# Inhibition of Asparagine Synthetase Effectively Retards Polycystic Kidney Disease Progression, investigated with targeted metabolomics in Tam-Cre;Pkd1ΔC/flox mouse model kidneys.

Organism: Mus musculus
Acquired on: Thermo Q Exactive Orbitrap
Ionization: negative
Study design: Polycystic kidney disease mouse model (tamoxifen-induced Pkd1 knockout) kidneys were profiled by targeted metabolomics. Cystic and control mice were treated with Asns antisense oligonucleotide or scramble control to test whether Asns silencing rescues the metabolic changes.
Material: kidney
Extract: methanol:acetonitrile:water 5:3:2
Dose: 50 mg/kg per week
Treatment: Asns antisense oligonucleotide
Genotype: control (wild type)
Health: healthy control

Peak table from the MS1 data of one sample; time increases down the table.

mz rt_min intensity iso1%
310.954 0.55 3.3e5 -
235.987 0.55 3.1e5 -
254.982 0.55 3.1e5 -
87.009 0.55 3.0e5 -
667.064 0.55 2.8e5 40
494.886 0.55 2.3e5 29
440.962 0.55 2.3e5 -
175.013 0.55 2.3e5 -
380.961 0.55 2.2e5 -
187.025 0.55 2.0e5 -
281.933 0.55 2.0e5 -
394.956 0.55 1.7e5 -
387.109 0.55 1.6e5 -
362.950 0.55 1.5e5 -
67.905 0.55 1.4e5 -
240.018 0.55 1.2e5 -
232.939 0.55 1.2e5 -
296.938 0.55 1.1e5 -
347.069 0.55 1.0e5 -
264.018 0.55 1.0e5 -
206.943 0.55 9.6e4 -
288.950 0.55 9.4e4 -
312.953 0.55 9.0e4 -
406.992 0.55 8.8e4 -
240.896 0.55 8.4e4 -
498.878 0.55 7.8e4 -
592.854 0.55 6.9e4 -
310.960 0.55 6.5e4 -
306.067 0.56 7.0e5 25
191.014 0.56 2.7e5 -
191.015 0.56 2.4e5 -
142.051 0.56 2.4e5 -
191.012 0.56 1.7e5 -
536.934 0.56 1.6e5 -
435.119 0.56 1.4e5 -
338.067 0.56 1.4e5 -
261.073 0.56 1.3e5 -
310.531 0.56 1.3e5 -
244.940 0.56 1.2e5 -
204.051 0.56 1.1e5 -
859.091 0.56 1.1e5 36
254.991 0.56 1.1e5 -
444.870 0.56 9.5e4 -
482.961 0.56 8.3e4 -
98.964 0.56 8.2e4 -
227.020 0.56 7.3e4 -
325.520 0.56 7.0e4 -
318.094 0.56 6.9e4 -
330.938 0.56 6.8e4 -
594.849 0.56 6.7e4 -
272.000 0.56 6.4e4 -
346.902 0.56 4.4e5 -
78.959 0.56 3.3e5 -
272.992 0.56 2.9e5 -
184.986 0.56 2.8e5 -
304.061 0.56 2.4e5 -
275.088 0.56 2.2e5 -
223.046 0.56 1.9e5 -
402.908 0.56 1.7e5 -
442.874 0.56 1.5e5 -
237.532 0.56 1.5e5 -
496.968 0.56 1.3e5 -
588.075 0.56 1.3e5 -
364.966 0.56 1.2e5 -
356.062 0.56 9.6e4 -
298.070 0.56 9.5e4 -
862.788 0.56 8.3e4 92
259.057 0.56 7.7e4 -
268.050 0.56 7.6e4 -
604.070 0.56 7.2e4 -
348.899 0.56 7.1e4 -
338.049 0.56 6.7e4 -
402.011 0.56 6.4e4 -
354.061 0.56 6.3e4 -
224.023 0.57 7.2e5 8
204.034 0.57 7.1e5 -
209.030 0.57 6.7e5 -
288.987 0.57 6.3e5 -
709.112 0.57 5.1e5 21
98.956 0.57 4.4e5 -
138.971 0.57 3.2e5 -
252.018 0.57 2.9e5 -
156.030 0.57 2.2e5 -
168.981 0.57 2.0e5 -
67.342 0.57 1.8e5 -
126.056 0.57 1.7e5 -
218.067 0.57 1.6e5 -
345.991 0.57 1.5e5 -
614.144 0.57 1.4e5 -
182.997 0.57 1.2e5 -
704.042 0.57 1.2e5 -
495.970 0.57 1.1e5 -
282.020 0.57 1.1e5 -
216.909 0.57 1.1e5 -
310.969 0.57 1.0e5 -
195.992 0.57 9.8e4 -
133.011 0.57 9.4e4 -
97.960 0.57 8.9e4 -
449.024 0.57 8.4e4 -
254.034 0.57 8.1e4 -
331.126 0.57 7.3e4 -
622.069 0.57 7.2e4 -
403.012 0.57 7.1e4 -
295.061 0.57 6.9e4 -
187.098 0.57 6.9e4 -
166.996 0.57 6.6e4 -
303.943 0.57 5.1e5 -
210.029 0.57 3.7e5 -
74.025 0.57 3.5e5 -
207.015 0.57 1.9e5 -
442.017 0.57 1.7e5 -
523.989 0.57 1.6e5 -
200.056 0.57 1.5e5 -
133.018 0.57 1.2e5 -
213.002 0.57 1.2e5 -
229.047 0.57 9.4e4 -
210.008 0.57 9.2e4 -
455.050 0.57 8.0e4 -
202.036 0.57 7.8e4 -
238.039 0.57 6.4e4 -
134.018 0.57 7.9e5 -
115.051 0.57 4.2e5 -
268.974 0.57 2.6e5 -
135.018 0.57 2.0e5 -
305.939 0.57 1.8e5 -
190.036 0.57 1.5e5 -
467.091 0.57 1.2e5 -
322.072 0.57 1.2e5 -
243.062 0.57 1.1e5 -
259.953 0.57 1.1e5 -
87.045 0.57 1.0e5 -
189.495 0.57 1.0e5 -
418.953 0.57 1.0e5 -
236.023 0.57 8.5e4 -
73.030 0.58 6.5e5 -
344.916 0.58 4.2e5 -
346.912 0.58 1.8e5 -
332.031 0.58 1.3e5 -
275.022 0.58 8.8e4 -
261.949 0.58 6.7e4 -
393.993 0.58 4.7e5 -
395.988 0.58 1.8e5 -
319.566 0.58 1.6e5 -
688.728 0.58 1.5e5 78
607.702 0.58 1.5e5 -
379.977 0.58 1.2e5 -
402.918 0.58 1.1e5 -
250.039 0.58 8.2e4 -
233.980 0.58 7.7e4 -
317.028 0.58 7.5e4 -
259.022 0.59 7.8e5 -
284.912 0.59 5.1e5 -
558.064 0.59 3.3e5 -
523.999 0.59 3.0e5 -
289.033 0.59 2.7e5 -
300.049 0.59 2.4e5 -
130.023 0.59 2.4e5 -
283.914 0.59 2.1e5 -
178.905 0.59 1.7e5 -
709.122 0.59 1.6e5 -
286.909 0.59 1.5e5 -
209.012 0.59 1.3e5 -
336.062 0.59 8.8e4 -
442.893 0.59 8.4e4 -
249.019 0.59 7.3e4 -
336.016 0.59 7.0e4 -
87.009 0.59 5.6e5 -
706.717 0.59 3.2e5 79
309.088 0.59 2.2e5 -
340.918 0.59 1.9e5 -
318.060 0.59 1.9e5 -
205.072 0.59 1.8e5 -
214.072 0.59 1.7e5 -
737.717 0.59 1.5e5 -
533.105 0.59 1.2e5 -
189.060 0.59 1.1e5 -
289.115 0.59 1.0e5 -
547.121 0.59 1.0e5 -
482.102 0.59 8.5e4 -
401.920 0.59 8.0e4 -
268.983 0.60 7.1e5 -
205.035 0.60 4.2e5 -
258.038 0.60 2.7e5 -
274.105 0.60 2.6e5 -
425.081 0.60 2.5e5 -
640.140 0.60 2.4e5 -
309.047 0.60 2.1e5 -
187.061 0.60 2.1e5 -
395.064 0.60 1.9e5 -
253.050 0.60 1.7e5 -
170.046 0.60 1.6e5 -
147.959 0.60 1.4e5 -
237.942 0.60 1.4e5 -
260.089 0.60 1.4e5 -
186.041 0.60 1.3e5 -
261.038 0.60 1.3e5 -
343.020 0.60 1.3e5 -
303.120 0.60 1.1e5 -
99.045 0.60 1.1e5 -
246.073 0.60 7.3e4 -
86.033 0.60 6.4e4 -
273.038 0.60 7.4e5 -
229.012 0.60 7.2e5 -
348.087 0.60 6.8e5 14
523.077 0.60 6.7e5 17
216.981 0.60 5.0e5 -
560.140 0.60 3.8e5 31
384.037 0.60 3.5e5 -
279.567 0.60 3.4e5 -
292.923 0.60 3.3e5 -
333.059 0.60 3.0e5 -
189.077 0.60 2.9e5 -
648.199 0.60 2.7e5 -
243.028 0.60 2.4e5 -
230.007 0.60 2.4e5 -
241.012 0.60 2.0e5 -
585.077 0.60 1.8e5 -
204.005 0.60 1.8e5 -
231.087 0.60 1.7e5 -
367.065 0.60 1.6e5 -
298.060 0.60 1.6e5 -
216.928 0.60 1.6e5 -
174.052 0.60 1.3e5 -
656.691 0.60 1.3e5 -
201.052 0.60 1.3e5 -
365.049 0.60 1.1e5 -
273.109 0.60 1.1e5 -
387.117 0.61 7.5e5 16
131.035 0.61 6.7e5 -
625.690 0.61 6.5e5 50
371.083 0.61 6.3e5 -
162.843 0.61 4.1e5 -
421.006 0.61 4.1e5 -
176.056 0.61 4.0e5 -
355.088 0.61 3.6e5 -
244.976 0.61 3.2e5 -
189.052 0.61 3.2e5 -
454.076 0.61 2.7e5 -
322.045 0.61 2.6e5 -
293.028 0.61 2.5e5 -
266.005 0.61 2.3e5 -
427.089 0.61 2.3e5 -
401.109 0.61 2.0e5 -
248.060 0.61 2.0e5 -
297.005 0.61 2.0e5 -
112.040 0.61 1.9e5 -
376.101 0.61 1.8e5 -
290.099 0.61 1.8e5 -
162.041 0.61 1.7e5 -
196.895 0.61 1.6e5 -
284.045 0.61 1.5e5 -
275.125 0.61 1.5e5 -
188.866 0.61 1.4e5 -
366.961 0.61 1.4e5 -
264.055 0.61 1.3e5 -
219.062 0.61 1.2e5 -
304.115 0.61 1.2e5 -
391.109 0.61 1.2e5 -
255.051 0.61 1.1e5 -
314.906 0.61 9.0e4 -
316.012 0.61 8.8e4 -
267.072 0.61 5.1e5 -
239.034 0.61 3.0e5 -
214.036 0.61 2.6e5 -
287.125 0.61 2.3e5 -
319.034 0.61 2.2e5 -
98.974 0.61 1.8e5 -
102.020 0.61 1.5e5 -
369.067 0.61 1.2e5 -
291.012 0.61 1.2e5 -
396.115 0.61 6.4e5 -
321.050 0.61 6.2e5 -
174.017 0.61 5.0e5 -
80.975 0.61 4.0e5 -
381.013 0.61 3.6e5 -
382.100 0.61 2.8e5 -
72.993 0.61 2.7e5 -
105.019 0.61 2.5e5 -
259.013 0.61 2.3e5 -
82.972 0.61 2.3e5 -
451.111 0.61 2.3e5 -
233.078 0.61 2.3e5 -
282.065 0.61 1.9e5 -
325.078 0.61 1.8e5 -
342.060 0.61 1.7e5 -
450.092 0.61 1.6e5 -
190.018 0.61 1.6e5 -
236.078 0.61 1.6e5 -
469.127 0.61 1.5e5 -
185.057 0.61 1.4e5 -
271.105 0.61 1.4e5 -
369.083 0.61 1.3e5 -
478.090 0.61 9.6e4 -
272.045 0.61 9.5e4 -
152.996 0.62 7.5e5 -
103.015 0.62 7.3e5 -
71.014 0.62 7.2e5 -
293.069 0.62 5.2e5 -
142.999 0.62 4.5e5 -
155.002 0.62 4.3e5 -
164.840 0.62 3.9e5 -
210.983 0.62 3.7e5 -
92.928 0.62 3.7e5 -
113.024 0.62 3.6e5 -
244.988 0.62 3.6e5 -
228.993 0.62 3.4e5 -
103.004 0.62 3.3e5 -
99.009 0.62 3.0e5 -
212.023 0.62 2.9e5 -
163.840 0.62 2.9e5 -
262.057 0.62 2.9e5 -
233.047 0.62 2.7e5 -
241.059 0.62 2.6e5 -
329.112 0.62 2.6e5 -
165.837 0.62 2.5e5 -
216.088 0.62 2.3e5 -
212.999 0.62 2.2e5 -
222.968 0.62 2.2e5 -
185.022 0.62 2.2e5 -
525.074 0.62 2.1e5 -
261.029 0.62 2.0e5 -
434.097 0.62 2.0e5 -
544.664 0.62 1.9e5 -
94.925 0.62 1.9e5 -
220.083 0.62 1.7e5 -
178.894 0.62 1.7e5 -
166.835 0.62 1.6e5 -
94.981 0.62 1.6e5 -
327.087 0.62 1.6e5 -
219.978 0.62 1.3e5 -
150.890 0.62 1.3e5 -
470.131 0.62 1.1e5 -
201.071 0.62 1.1e5 -
167.834 0.62 1.0e5 -
339.093 0.62 9.9e4 -
98.967 0.62 9.5e4 -
197.808 0.62 8.7e4 -
256.949 0.62 7.8e5 -
281.031 0.62 7.5e5 -
280.036 0.62 7.0e5 -
175.988 0.62 5.3e5 -
186.046 0.62 5.2e5 -
287.052 0.62 5.2e5 -
153.869 0.62 4.9e5 -
159.066 0.62 4.7e5 -
572.080 0.62 4.2e5 -
155.866 0.62 3.9e5 -
203.067 0.62 3.8e5 -
445.017 0.62 3.7e5 -
116.035 0.62 3.6e5 -
228.088 0.62 3.5e5 -
249.055 0.62 3.3e5 -
126.020 0.62 3.3e5 -
273.042 0.62 3.0e5 -
158.046 0.62 2.9e5 -
359.054 0.62 2.8e5 -
197.970 0.62 2.7e5 -
137.892 0.62 2.7e5 -
401.102 0.62 2.5e5 -
177.986 0.62 2.3e5 -
421.055 0.62 2.2e5 -
207.051 0.62 2.0e5 -
114.020 0.62 1.8e5 -
230.013 0.62 1.6e5 -
170.997 0.62 1.5e5 -
261.985 0.62 1.4e5 -
162.049 0.62 1.3e5 -
121.014 0.62 1.2e5 -
348.037 0.62 9.1e4 -
304.061 0.63 7.0e5 -
231.992 0.63 6.6e5 -
190.072 0.63 6.5e5 -
152.002 0.63 5.0e5 -
380.062 0.63 3.4e5 -
244.999 0.63 3.3e5 -
593.144 0.63 2.7e5 -
288.066 0.63 2.6e5 -
169.062 0.63 2.6e5 -
488.059 0.63 2.3e5 -
587.120 0.63 2.2e5 -
87.045 0.63 1.8e5 -
182.013 0.63 1.7e5 -
203.087 0.63 9.6e4 -
766.108 0.63 6.5e5 -
272.089 0.63 5.6e5 -
447.096 0.63 5.6e5 -
171.041 0.63 5.3e5 -
204.088 0.63 5.1e5 -
328.059 0.63 4.0e5 -
335.079 0.63 3.9e5 -
248.114 0.63 2.8e5 -
646.696 0.63 1.9e5 -
203.092 0.63 1.7e5 -
122.976 0.63 1.4e5 -
192.034 0.63 1.3e5 -
727.724 0.63 1.3e5 -
307.074 0.64 7.7e5 -
383.052 0.64 5.9e5 -
521.132 0.64 5.2e5 -
203.104 0.64 3.9e5 -
